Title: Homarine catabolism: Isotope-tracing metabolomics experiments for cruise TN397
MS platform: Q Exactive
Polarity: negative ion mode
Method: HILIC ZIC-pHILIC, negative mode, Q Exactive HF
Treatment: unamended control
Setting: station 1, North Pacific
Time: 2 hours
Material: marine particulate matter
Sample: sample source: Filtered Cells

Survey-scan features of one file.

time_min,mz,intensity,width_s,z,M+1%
17.66,160.0702,7.3e4,7,-,-
17.66,96.0273,6.2e4,18,-,-
17.66,82.9598,6.2e4,57,-,-
17.66,176.0653,5.5e4,7,-,-
17.66,217.0727,5.3e4,25,-,-
17.66,153.0661,4.3e4,7,-,-
17.69,116.9275,3.9e5,122,-,-
17.69,255.1002,6.3e4,15,-,-
17.69,182.0565,4.7e4,15,-,-
17.71,61.0006,5.2e5,58,-,-
17.71,61.0368,8.2e4,17,-,-
17.71,94.9632,5.4e4,70,-,-
17.72,213.0735,1.0e5,20,-,-
17.72,112.0029,5.2e4,12,-,-
17.72,150.9587,4.4e4,8,-,-
17.77,117.0196,9.7e4,10,-,-
17.77,272.9246,5.1e4,13,-,-
17.79,203.0570,7.5e4,12,-,-
17.79,201.0892,5.3e4,5,-,-
17.79,122.0238,4.9e4,40,-,-
17.79,116.0788,4.5e4,9,-,-
17.80,102.0549,6.4e4,41,-,-
17.82,136.9391,5.6e5,7,-,-
17.82,111.0553,5.5e5,6,-,-
17.82,108.0557,2.7e5,15,-,-
17.82,134.8937,2.6e5,8,-,-
17.82,166.0537,2.5e5,15,-,-
17.82,80.9157,2.2e5,9,-,-
17.82,160.0621,2.0e5,12,-,-
17.82,78.9177,1.9e5,16,-,-
17.82,72.9919,1.7e5,17,-,-
17.82,174.0780,1.3e5,11,-,-
17.82,158.0716,1.2e5,14,-,-
17.82,200.0939,9.9e4,14,-,-
17.82,203.0935,8.9e4,47,-,-
17.82,112.0506,7.4e4,15,-,-
17.82,168.0408,7.3e4,47,-,-
17.82,146.0463,7.2e4,23,-,-
17.82,199.0621,6.9e4,37,-,-
17.82,182.0466,6.6e4,12,-,-
17.82,192.0774,6.2e4,11,-,-
17.82,237.0893,5.7e4,9,-,-
17.82,192.0886,5.3e4,11,-,-
17.82,149.0825,4.9e4,13,-,-
17.82,126.0663,4.4e4,21,-,-
17.83,157.0513,5.5e5,16,1,16
17.83,171.0670,5.3e5,14,1,10
17.83,175.0619,5.0e5,16,1,9
17.83,99.0189,4.7e5,35,-,-
17.83,65.9974,4.6e5,40,-,-
17.83,98.0236,4.5e5,127,-,-
17.83,73.0157,4.3e5,37,-,-
17.83,147.0668,4.2e5,16,-,-
17.83,116.0244,3.8e5,23,-,-
17.83,149.0460,3.5e5,17,-,-
17.83,84.0192,3.4e5,15,-,-
17.83,119.0241,3.3e5,16,-,-
17.83,189.0778,3.2e5,22,1,11
17.83,177.0776,2.9e5,23,-,-
17.83,96.0556,2.8e5,14,-,-
17.83,94.0287,2.8e5,20,-,-
17.83,144.0559,2.8e5,16,-,-
17.83,146.0715,2.7e5,13,-,-
17.83,137.0347,2.7e5,23,-,-
17.83,113.0346,2.7e5,15,-,-
17.83,161.0462,2.6e5,23,-,-
17.83,172.0622,2.5e5,14,-,-
17.83,160.0509,2.4e5,22,-,-
17.83,152.0458,2.4e5,22,-,-
17.83,114.0186,2.4e5,54,-,-
17.83,166.0616,2.4e5,20,-,-
17.83,173.0463,2.4e5,13,-,-
17.83,146.0352,2.2e5,23,-,-
17.83,140.0457,2.2e5,23,-,-
17.83,96.0080,2.1e5,41,-,-
17.83,164.0459,2.0e5,16,-,-
17.83,123.0190,1.9e5,23,-,-
17.83,117.0197,1.9e5,9,-,-
17.83,150.0300,1.8e5,16,-,-
17.83,198.0782,1.8e5,15,-,-
17.83,135.0303,1.8e5,17,-,-
17.83,147.0303,1.7e5,9,-,-
17.83,158.0464,1.7e5,13,-,-
17.83,94.0036,1.7e5,20,-,-
17.83,98.0349,1.7e5,21,-,-
17.83,104.0243,1.6e5,35,-,-
17.83,188.0574,1.5e5,13,-,-
17.83,178.0617,1.5e5,14,-,-
17.83,185.0828,1.5e5,6,-,-
17.83,174.0667,1.4e5,12,-,-
17.83,179.0569,1.4e5,19,-,-
17.83,110.0237,1.4e5,37,-,-
17.83,216.0890,1.3e5,12,-,-
17.83,94.0400,1.3e5,12,-,-
17.83,193.0727,1.3e5,11,-,-
17.83,162.0779,1.2e5,15,-,-
17.83,154.0614,1.2e5,44,-,-
17.83,183.0671,1.2e5,35,-,-
17.83,80.0242,1.2e5,9,-,-
17.83,158.0352,1.1e5,8,-,-
17.83,93.0447,1.1e5,24,-,-
17.83,142.0402,1.1e5,12,-,-
17.83,210.0782,1.1e5,13,-,-
17.83,205.0728,1.1e5,13,-,-
17.83,156.0560,1.1e5,15,-,-
17.83,176.0459,1.0e5,17,-,-
17.83,204.0887,1.0e5,16,-,-
17.83,129.0296,1.0e5,68,-,-
17.83,191.0934,9.8e4,10,-,-
17.83,232.0841,9.7e4,8,-,-
17.83,96.0192,9.5e4,34,-,-
17.83,180.0774,9.4e4,13,-,-
17.83,165.0409,8.8e4,26,-,-
17.83,119.0353,8.7e4,26,-,-
17.83,155.0355,8.5e4,20,-,-
17.83,177.0412,8.3e4,33,-,-
17.83,117.0448,8.1e4,16,-,-
17.83,196.0626,7.9e4,19,-,-
17.83,178.0728,7.8e4,7,-,-
17.83,141.0661,7.8e4,17,-,-
17.83,157.0113,7.4e4,66,-,-
17.83,200.0575,7.1e4,43,-,-
17.83,226.0735,7.1e4,9,-,-
17.83,92.0131,6.9e4,15,-,-
17.83,125.0711,6.8e4,53,-,-
17.83,144.0195,6.8e4,10,-,-
17.83,189.0413,6.5e4,22,-,-
17.83,167.0568,5.9e4,38,-,-
17.83,96.0318,5.8e4,16,-,-
17.83,188.0937,5.7e4,20,-,-
17.83,170.0466,5.0e4,11,-,-
17.83,211.9121,4.9e4,14,-,-
17.83,220.0838,4.5e4,8,-,-
17.85,165.0775,1.6e5,14,-,-
17.85,118.9411,1.6e5,6,-,-
17.85,85.0032,8.6e4,72,-,-
17.85,61.0274,8.2e4,7,-,-
17.85,215.0097,5.9e4,24,-,-
17.85,206.0681,5.8e4,17,-,-
17.85,185.0463,5.7e4,10,-,-
17.85,139.0616,4.6e4,25,-,-
17.86,61.0016,1.9e5,5,-,-
17.86,100.0029,1.4e5,21,-,-
17.86,123.0666,5.1e4,55,-,-
17.86,100.9982,4.2e4,7,-,-
17.88,69.0082,3.4e5,35,-,-
17.88,127.0503,1.8e5,16,-,-
17.88,138.0300,1.7e5,20,-,-
17.88,79.0290,1.2e5,8,-,-
17.88,215.0937,6.9e4,19,-,-
17.88,217.0727,6.9e4,11,-,-
17.88,230.1048,6.8e4,44,-,-
17.88,123.0302,6.6e4,67,-,-
17.88,255.1002,6.2e4,18,-,-
17.88,228.0698,5.8e4,31,-,-
17.88,215.0683,5.7e4,8,-,-
17.88,152.0822,5.6e4,8,-,-
17.90,159.0669,5.7e5,15,-,-
17.90,61.0174,5.4e5,6,-,-
17.90,162.0666,4.7e5,15,-,-
17.90,121.0397,4.7e5,22,-,-
17.90,138.0664,3.8e5,23,-,-
17.90,125.0347,3.7e5,39,-,-
17.90,111.0189,3.5e5,40,-,-
17.90,186.0780,3.3e5,17,-,-
17.90,89.0134,3.1e5,23,-,-
17.90,187.0621,2.7e5,16,-,-
17.90,133.0398,2.6e5,16,-,-
17.90,134.0715,2.4e5,16,-,-
17.90,202.0731,2.2e5,15,-,-
17.90,139.0504,2.1e5,23,-,-
17.90,135.0554,2.1e5,14,-,-
17.90,173.0826,2.1e5,17,-,-
17.90,120.0193,2.1e5,17,-,-
17.90,190.0730,2.0e5,33,-,-
17.90,135.0667,1.7e5,18,-,-
17.90,100.0393,1.6e5,94,-,-
17.90,161.0826,1.6e5,20,-,-
17.90,137.0460,1.5e5,14,-,-
17.90,112.0394,1.4e5,29,-,-
17.90,119.0604,1.4e5,81,-,-
17.90,115.0292,1.4e5,12,-,-
17.90,201.0778,1.3e5,19,-,-
17.90,164.0823,1.2e5,14,-,-
17.90,228.0890,1.2e5,14,-,-
17.90,151.0617,1.2e5,33,-,-
17.90,151.0505,1.2e5,17,-,-
17.90,191.0570,1.1e5,25,-,-
17.90,143.0355,1.1e5,15,-,-
17.90,176.0823,1.1e5,10,-,-
17.90,172.0510,1.0e5,12,-,-
17.90,135.0191,1.0e5,15,-,-
17.90,149.0541,9.9e4,19,-,-
17.90,225.0892,9.8e4,29,-,-
17.90,176.0573,9.0e4,19,-,-
17.90,169.0513,8.9e4,30,-,-
17.90,190.0618,7.6e4,16,-,-
17.90,148.0621,7.5e4,20,-,-
17.90,155.0454,7.4e4,64,-,-
17.90,211.0736,6.8e4,11,-,-
17.90,180.0408,6.6e4,15,-,-
17.90,239.1053,6.5e4,13,-,-
17.90,218.0682,6.3e4,6,-,-
17.90,153.0298,6.2e4,42,-,-
17.90,111.0383,5.9e4,10,-,-
17.90,229.0844,5.6e4,15,-,-
17.90,132.0387,5.3e4,17,-,-
17.90,207.0884,5.3e4,19,-,-
17.90,153.0662,5.3e4,10,-,-
17.90,124.0395,5.1e4,6,-,-
17.91,108.0444,7.2e4,45,-,-
17.91,213.0890,6.2e4,14,-,-
17.91,119.0479,5.4e4,20,-,-
17.93,107.0240,5.2e5,14,-,-
17.93,116.0343,9.3e4,57,-,-
17.93,125.0540,5.4e4,8,-,-
17.93,151.0699,4.5e4,15,-,-
17.94,117.0192,1.1e5,16,-,-
17.94,83.0320,6.7e4,20,-,-
17.94,242.1047,6.1e4,18,-,-
17.94,137.0711,5.1e4,33,-,-
17.94,83.9930,5.0e4,8,-,-
17.94,218.1046,4.9e4,18,-,-
17.96,136.9392,2.1e5,6,-,-
17.96,115.0139,1.1e5,12,-,-
17.96,214.0804,9.3e4,18,-,-
17.97,188.9540,5.7e4,11,-,-
17.97,88.0393,4.2e4,18,-,-
17.99,61.0431,4.8e4,14,-,-
18.00,112.0030,5.1e4,28,-,-
18.05,214.0800,9.4e4,19,-,-
18.05,256.9467,7.1e4,38,-,-
18.05,232.0840,6.5e4,5,-,-
18.05,181.0726,4.3e4,23,-,-
18.05,124.0642,4.2e4,21,-,-
18.07,88.9869,4.6e4,6,-,-
18.08,99.0189,4.2e5,67,-,-
18.08,131.0434,4.8e4,25,-,-
18.08,100.9982,4.7e4,8,-,-
18.10,136.9392,1.8e5,6,-,-
18.10,80.0106,4.1e4,8,-,-
18.12,222.9297,5.0e4,30,-,-
18.15,61.0271,9.9e4,25,-,-
18.16,110.0349,5.6e5,37,-,-
18.16,76.0028,2.8e5,7,-,-
18.16,61.0360,1.1e5,52,-,-
18.16,61.0039,7.6e4,23,-,-
18.16,68.0243,5.0e4,8,-,-
18.20,168.0772,6.0e4,5,-,-
18.20,217.0728,5.5e4,24,-,-
18.20,102.0185,4.9e4,40,-,-
18.21,61.0270,1.0e5,26,-,-
18.21,66.0166,5.8e4,11,-,-
18.21,83.9930,5.2e4,17,-,-
18.21,88.9870,4.7e4,11,-,-
18.21,110.0369,4.3e4,15,-,-
18.23,93.0003,4.6e4,20,-,-
18.24,158.0545,4.4e4,13,-,-
18.26,132.9834,5.1e5,28,-,-
18.26,205.1595,4.9e4,70,-,-
18.27,191.9752,8.2e4,53,-,-
18.27,148.0620,6.7e4,23,-,-
18.27,96.0318,5.3e4,8,-,-
18.27,153.0662,5.2e4,20,-,-
18.27,139.0617,4.5e4,9,-,-
18.29,133.0510,5.0e5,12,-,-
18.29,185.0463,5.4e4,24,-,-
18.29,230.0682,4.9e4,12,-,-
18.29,122.0237,4.5e4,11,-,-
18.30,123.0383,5.4e4,16,-,-
18.32,92.0130,4.8e4,21,-,-
18.33,132.0298,6.0e4,10,-,-
18.33,114.0550,5.1e4,14,-,-
18.33,168.0772,4.7e4,14,-,-
18.37,166.0616,1.8e5,16,-,-
18.37,117.0197,1.4e5,23,-,-
18.37,214.0807,8.5e4,19,-,-
18.37,170.0466,5.5e4,11,-,-
18.37,108.0323,5.4e4,11,-,-
18.37,151.0699,5.3e4,7,-,-
18.37,178.0728,4.8e4,24,-,-
18.37,188.9540,4.6e4,29,-,-
18.37,192.0775,4.5e4,13,-,-
18.38,119.0241,2.3e5,11,-,-
18.38,133.0398,2.1e5,9,-,-
18.38,83.0320,6.9e4,14,-,-
18.38,118.0037,6.8e4,49,-,-
18.38,196.0625,6.7e4,20,-,-
18.38,145.0401,4.5e4,4,-,-
18.40,144.0196,5.4e4,9,-,-
18.41,168.0408,5.3e4,22,-,-
18.41,272.9245,4.5e4,28,-,-
18.43,136.9390,1.2e5,4,-,-
18.43,126.0186,5.6e4,16,-,-
18.43,182.0565,5.4e4,43,-,-
18.43,117.0911,4.9e4,15,-,-
18.43,80.0107,4.3e4,20,-,-
18.43,82.0480,4.2e4,11,-,-
18.45,98.9657,5.5e5,29,-,-
18.45,61.0175,5.5e5,5,-,-
18.45,156.0407,6.0e4,16,-,-
18.45,146.0463,5.7e4,28,-,-
18.45,207.0884,5.7e4,13,-,-
18.45,213.0890,5.4e4,10,-,-
18.45,135.0384,5.3e4,19,-,-
18.45,219.0885,5.3e4,22,-,-
18.45,136.0143,5.0e4,14,-,-
18.45,241.0845,4.6e4,14,-,-
18.46,117.0198,1.2e5,5,-,-
18.46,140.9647,1.2e5,209,-,-
18.46,208.9497,5.3e4,8,-,-
18.46,127.0140,4.6e4,22,-,-
18.48,111.0553,3.9e5,13,-,-
18.48,159.0304,1.1e5,5,-,-
18.48,243.1000,6.3e4,9,-,-
18.48,229.0844,4.8e4,15,-,-
18.48,190.0617,4.7e4,16,-,-
18.48,149.0825,4.5e4,20,-,-
18.49,215.0096,5.3e4,10,-,-
18.51,61.0024,2.4e5,7,-,-
18.51,153.0298,4.2e4,20,-,-
18.52,112.9982,1.3e5,128,-,-
18.62,117.9277,5.1e4,54,-,-
18.65,98.9657,4.6e5,8,-,-
18.65,103.0390,4.3e4,25,-,-
18.68,118.9411,3.6e5,4,-,-
18.69,199.0621,5.9e4,14,-,-
18.69,80.0242,5.0e4,17,-,-
18.69,143.0705,4.6e4,23,-,-
18.71,76.9869,5.3e5,7,-,-
18.71,61.0269,9.1e4,14,-,-
18.71,135.0191,5.9e4,15,-,-
18.71,180.0773,5.3e4,9,-,-
18.71,176.0572,5.1e4,9,-,-
18.71,99.0077,5.0e4,28,-,-
18.73,107.0358,4.5e5,6,-,-
18.74,214.0814,6.8e4,7,-,-
18.77,92.0130,4.2e4,7,-,-
18.79,241.0845,4.4e4,8,-,-
18.80,158.9246,4.1e5,12,-,-
18.80,138.9313,1.6e5,12,-,-
18.80,78.9579,1.1e5,12,-,-
18.80,260.8614,6.3e4,7,-,-
18.82,93.0334,2.2e5,7,-,-
18.82,63.9994,1.1e5,65,-,-
18.82,61.0268,8.1e4,12,-,-
18.82,214.0794,7.8e4,20,-,-
18.82,149.0541,5.8e4,13,-,-
18.83,66.0085,5.3e5,5,-,-
18.83,125.0347,3.5e5,6,-,-
18.83,162.0666,3.2e5,8,-,-
18.83,161.0461,2.4e5,5,-,-
18.83,177.0777,2.2e5,7,-,-
18.83,186.0780,2.1e5,5,-,-
18.83,173.0826,1.5e5,20,-,-
18.83,201.0779,1.2e5,17,-,-
18.83,190.0730,1.2e5,5,-,-
18.83,108.0386,1.1e5,22,-,-
18.83,174.0667,1.0e5,21,-,-
18.83,133.0591,9.7e4,40,-,-
18.83,169.0513,7.8e4,21,-,-
18.83,147.0556,6.4e4,36,-,-
18.83,68.0242,6.3e4,7,-,-
18.83,93.0196,6.2e4,9,-,-
18.83,158.0716,6.1e4,21,-,-
18.83,146.0464,6.1e4,9,-,-
18.83,149.0348,6.1e4,12,-,-
18.83,137.0711,5.1e4,10,-,-
18.83,218.0682,4.6e4,6,-,-
18.83,141.0661,4.2e4,5,-,-
18.83,153.0297,4.2e4,13,-,-
18.87,61.0009,5.1e5,7,-,-
18.88,98.9657,5.6e5,91,-,-
18.91,61.0363,8.7e4,26,-,-
18.91,136.0143,4.5e4,16,-,-
18.93,200.0574,6.6e4,33,-,-
18.93,61.0431,5.4e4,9,-,-
18.94,73.0158,4.3e5,4,-,-
18.94,65.9974,3.9e5,9,-,-
18.94,111.0553,3.8e5,49,-,-
18.94,84.0192,2.0e5,22,-,-
18.94,140.0457,1.8e5,9,-,-
18.94,104.0243,1.7e5,4,-,-
18.94,139.0504,1.7e5,14,-,-
18.94,98.0349,1.6e5,5,-,-
18.94,166.0616,1.3e5,14,-,-
18.94,109.0033,7.1e4,5,-,-
18.94,115.0058,5.6e4,35,-,-
18.94,102.0186,4.4e4,7,-,-
18.96,155.0454,5.2e4,5,-,-
18.96,80.0242,5.0e4,12,-,-
18.96,84.0444,4.6e4,21,-,-
18.96,126.0186,4.4e4,21,-,-
18.97,214.0810,8.2e4,10,-,-
18.97,180.0773,5.7e4,21,-,-
18.97,141.0296,5.4e4,62,-,-
18.99,61.0174,4.7e5,5,-,-
18.99,136.9391,6.4e4,22,-,-
19.01,93.0083,5.6e5,24,-,-
19.01,118.0401,5.3e5,15,-,-
